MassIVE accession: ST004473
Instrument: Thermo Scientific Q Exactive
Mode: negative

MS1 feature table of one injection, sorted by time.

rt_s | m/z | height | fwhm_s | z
245 | 213.150 | 7.4e4 | 8 | -
245 | 515.993 | 7.4e4 | 7 | -
245 | 252.974 | 7.3e4 | 7 | -
245 | 358.981 | 6.8e4 | 6 | -
245 | 199.134 | 6.7e4 | 6 | -
245 | 155.083 | 6.7e4 | 6 | -
245 | 140.035 | 6.1e4 | 6 | -
245 | 283.192 | 5.8e4 | 6 | -
245 | 407.990 | 5.8e4 | 7 | -
245 | 185.118 | 5.7e4 | 12 | -
245 | 466.984 | 5.7e4 | 9 | -
245 | 110.917 | 5.5e4 | 6 | -
245 | 332.479 | 5.5e4 | 6 | -
245 | 517.990 | 5.5e4 | 7 | -
245 | 209.046 | 5.2e4 | 7 | -
245 | 285.208 | 4.5e4 | 7 | -
245 | 313.239 | 4.2e4 | 10 | -
247 | 247.120 | 4.1e5 | 6 | -
247 | 283.097 | 2.4e5 | 6 | -
247 | 199.970 | 2.3e5 | 9 | -
247 | 165.078 | 1.8e5 | 7 | -
247 | 71.014 | 1.5e5 | 96 | -
247 | 156.030 | 1.2e5 | 6 | -
247 | 127.944 | 1.1e5 | 9 | -
247 | 279.099 | 1.1e5 | 6 | -
247 | 183.041 | 1.1e5 | 4 | -
247 | 91.967 | 1.1e5 | 7 | -
247 | 154.051 | 9.1e4 | 9 | -
247 | 137.083 | 9.1e4 | 7 | -
247 | 124.040 | 8.9e4 | 9 | -
247 | 267.091 | 8.2e4 | 9 | -
247 | 263.115 | 7.9e4 | 6 | -
247 | 299.092 | 7.5e4 | 6 | -
247 | 324.136 | 7.2e4 | 10 | -
247 | 184.052 | 6.1e4 | 9 | -
247 | 122.073 | 6.1e4 | 4 | -
247 | 762.510 | 5.2e4 | 7 | -
247 | 176.953 | 5.2e4 | 7 | -
247 | 116.080 | 4.4e4 | 130 | -
247 | 458.996 | 4.3e4 | 6 | -
247 | 187.134 | 4.0e4 | 7 | -
247 | 168.057 | 3.8e4 | 27 | -
248 | 844.564 | 4.9e4 | 9 | -
250 | 118.001 | 1.3e5 | 50 | -
250 | 169.007 | 1.1e5 | 56 | -
250 | 342.080 | 5.6e4 | 10 | -
250 | 816.533 | 4.0e4 | 6 | -
251 | 116.004 | 2.1e5 | 57 | -
251 | 96.977 | 7.0e4 | 22 | -
251 | 250.982 | 6.1e4 | 19 | -
251 | 194.906 | 6.0e4 | 19 | -
251 | 193.108 | 5.1e4 | 9 | -
251 | 221.053 | 4.0e4 | 37 | -
251 | 300.968 | 4.0e4 | 16 | -
251 | 792.532 | 4.0e4 | 9 | -
253 | 136.892 | 4.2e5 | 18 | -
253 | 76.970 | 2.2e5 | 25 | -
253 | 187.051 | 1.6e5 | 9 | -
253 | 135.895 | 1.5e5 | 16 | -
253 | 252.942 | 1.1e5 | 41 | -
253 | 95.980 | 9.2e4 | 25 | -
253 | 132.900 | 7.0e4 | 18 | -
253 | 172.958 | 5.9e4 | 25 | -
253 | 137.892 | 4.6e4 | 16 | -
253 | 209.934 | 4.3e4 | 21 | -
253 | 232.925 | 3.6e4 | 30 | -
254 | 172.088 | 1.7e5 | 41 | 1
254 | 210.932 | 1.6e5 | 22 | -
254 | 156.999 | 4.6e4 | 56 | -
254 | 166.984 | 4.2e4 | 47 | -
256 | 179.038 | 2.3e5 | 66 | -
256 | 312.909 | 1.4e5 | 16 | 1
256 | 276.932 | 1.4e5 | 18 | -
256 | 276.978 | 1.1e5 | 16 | 1
256 | 329.923 | 9.5e4 | 16 | -
256 | 152.884 | 9.5e4 | 15 | -
256 | 150.887 | 8.5e4 | 13 | -
256 | 131.091 | 7.6e4 | 50 | -
256 | 175.001 | 7.1e4 | 170 | -
256 | 257.925 | 6.9e4 | 16 | -
256 | 254.939 | 4.9e4 | 46 | -
256 | 259.921 | 4.5e4 | 16 | -
256 | 92.899 | 4.5e4 | 15 | -
256 | 74.962 | 3.9e4 | 18 | -
257 | 181.062 | 3.1e5 | 7 | -
257 | 258.921 | 2.9e5 | 18 | -
257 | 98.967 | 2.5e5 | 52 | -
257 | 173.004 | 2.0e5 | 66 | -
257 | 174.964 | 5.7e4 | 61 | -
257 | 236.033 | 4.1e4 | 10 | -
259 | 128.999 | 1.7e5 | 31 | -
259 | 108.902 | 1.4e5 | 56 | -
259 | 222.011 | 1.2e5 | 68 | -
259 | 130.996 | 1.1e5 | 37 | -
259 | 110.899 | 9.8e4 | 44 | -
259 | 92.957 | 4.8e4 | 31 | -
259 | 237.003 | 4.7e4 | 75 | -
259 | 92.900 | 4.1e4 | 27 | -
259 | 222.991 | 3.8e4 | 21 | -
259 | 220.971 | 3.7e4 | 49 | -
260 | 224.008 | 1.8e5 | 59 | -
260 | 200.932 | 1.2e5 | 53 | -
260 | 171.004 | 1.0e5 | 65 | -
260 | 252.055 | 9.4e4 | 43 | -
260 | 198.935 | 8.9e4 | 63 | -
260 | 226.005 | 8.2e4 | 63 | -
260 | 202.929 | 5.9e4 | 53 | -
260 | 184.000 | 4.9e4 | 128 | -
260 | 78.986 | 4.7e4 | 9 | -
260 | 74.025 | 4.5e4 | 41 | -
260 | 80.965 | 4.1e4 | 126 | -
263 | 182.003 | 4.4e4 | 66 | -
263 | 92.957 | 3.7e4 | 19 | -
266 | 216.078 | 1.5e5 | 40 | 1
272 | 124.052 | 1.9e5 | 10 | -
275 | 158.127 | 4.3e4 | 34 | -
276 | 205.062 | 3.2e5 | 9 | 1
278 | 148.041 | 3.7e5 | 146 | 1
278 | 241.039 | 5.2e4 | 9 | -
285 | 136.040 | 5.4e4 | 18 | -
289 | 109.041 | 1.6e5 | 41 | -
289 | 343.499 | 3.8e4 | 79 | -
291 | 158.046 | 2.2e5 | 13 | -
295 | 335.126 | 1.5e5 | 21 | 1
295 | 184.062 | 7.8e4 | 25 | -
297 | 371.102 | 7.7e4 | 24 | -
297 | 305.115 | 4.2e4 | 24 | -
298 | 283.084 | 5.9e4 | 34 | -
316 | 140.923 | 4.4e4 | 31 | -
320 | 173.004 | 1.3e5 | 10 | -
322 | 728.007 | 3.8e4 | 47 | -
322 | 587.995 | 3.8e4 | 19 | -
325 | 70.927 | 5.3e4 | 51 | -
326 | 140.923 | 5.3e4 | 34 | -
331 | 301.108 | 6.8e4 | 28 | -
335 | 502.320 | 3.7e4 | 7 | -
338 | 141.030 | 4.0e4 | 10 | -
339 | 643.662 | 4.2e4 | 10 | -
339 | 586.664 | 3.8e4 | 12 | -
341 | 838.340 | 4.7e4 | 17 | -
344 | 335.125 | 1.4e5 | 28 | 1
345 | 371.102 | 7.1e4 | 25 | -
345 | 620.003 | 5.6e4 | 80 | -
345 | 820.338 | 4.3e4 | 9 | -
345 | 333.110 | 4.2e4 | 31 | -
345 | 512.998 | 4.1e4 | 22 | -
345 | 607.661 | 3.9e4 | 23 | -
345 | 733.997 | 3.8e4 | 15 | -
348 | 676.002 | 4.6e4 | 67 | -
348 | 702.503 | 3.6e4 | 47 | -
352 | 195.890 | 4.5e4 | 9 | -
352 | 677.999 | 4.3e4 | 66 | -
352 | 467.982 | 3.8e4 | 22 | -
352 | 732.999 | 3.7e4 | 10 | -
354 | 841.335 | 5.2e4 | 59 | -
354 | 463.488 | 4.7e4 | 26 | -
354 | 696.332 | 4.2e4 | 9 | -
354 | 759.500 | 3.9e4 | 55 | -
355 | 502.320 | 4.9e4 | 16 | -
355 | 755.507 | 4.8e4 | 28 | -
355 | 758.503 | 4.6e4 | 57 | -
357 | 925.012 | 5.8e4 | 39 | -
358 | 411.318 | 4.4e4 | 44 | -
358 | 430.317 | 3.8e4 | 12 | -
360 | 732.666 | 5.1e4 | 13 | -
361 | 656.669 | 3.7e4 | 9 | -
363 | 160.040 | 4.0e4 | 10 | -
364 | 586.664 | 5.5e4 | 17 | -
365 | 677.667 | 7.5e4 | 29 | -
365 | 440.483 | 6.2e4 | 39 | -
365 | 924.348 | 4.0e4 | 29 | -
367 | 981.344 | 7.7e4 | 30 | -
367 | 947.009 | 6.1e4 | 71 | 1
367 | 760.499 | 4.6e4 | 10 | -
367 | 555.323 | 3.8e4 | 20 | -
368 | 696.332 | 5.8e4 | 9 | -
368 | 732.999 | 4.0e4 | 10 | -
370 | 70.927 | 6.9e4 | 39 | -
370 | 140.922 | 6.8e4 | 46 | -
370 | 142.918 | 6.4e4 | 32 | -
370 | 758.502 | 6.1e4 | 14 | -
370 | 430.317 | 5.2e4 | 10 | -
370 | 395.275 | 4.1e4 | 99 | -
370 | 379.491 | 4.1e4 | 10 | -
371 | 757.504 | 6.9e4 | 72 | -
371 | 607.660 | 6.7e4 | 26 | -
371 | 728.006 | 5.8e4 | 28 | -
371 | 704.500 | 5.5e4 | 22 | -
371 | 728.671 | 5.1e4 | 22 | -
371 | 130.051 | 3.6e4 | 16 | -
373 | 106.041 | 3.0e5 | 12 | -
373 | 227.087 | 7.5e4 | 22 | -
373 | 205.040 | 5.4e4 | 29 | -
373 | 129.940 | 4.8e4 | 20 | -
374 | 786.003 | 9.3e4 | 74 | -
374 | 756.505 | 7.0e4 | 30 | -
374 | 167.054 | 6.7e4 | 37 | -
374 | 626.993 | 6.7e4 | 102 | -
374 | 589.992 | 5.5e4 | 26 | -
374 | 818.342 | 5.2e4 | 25 | -
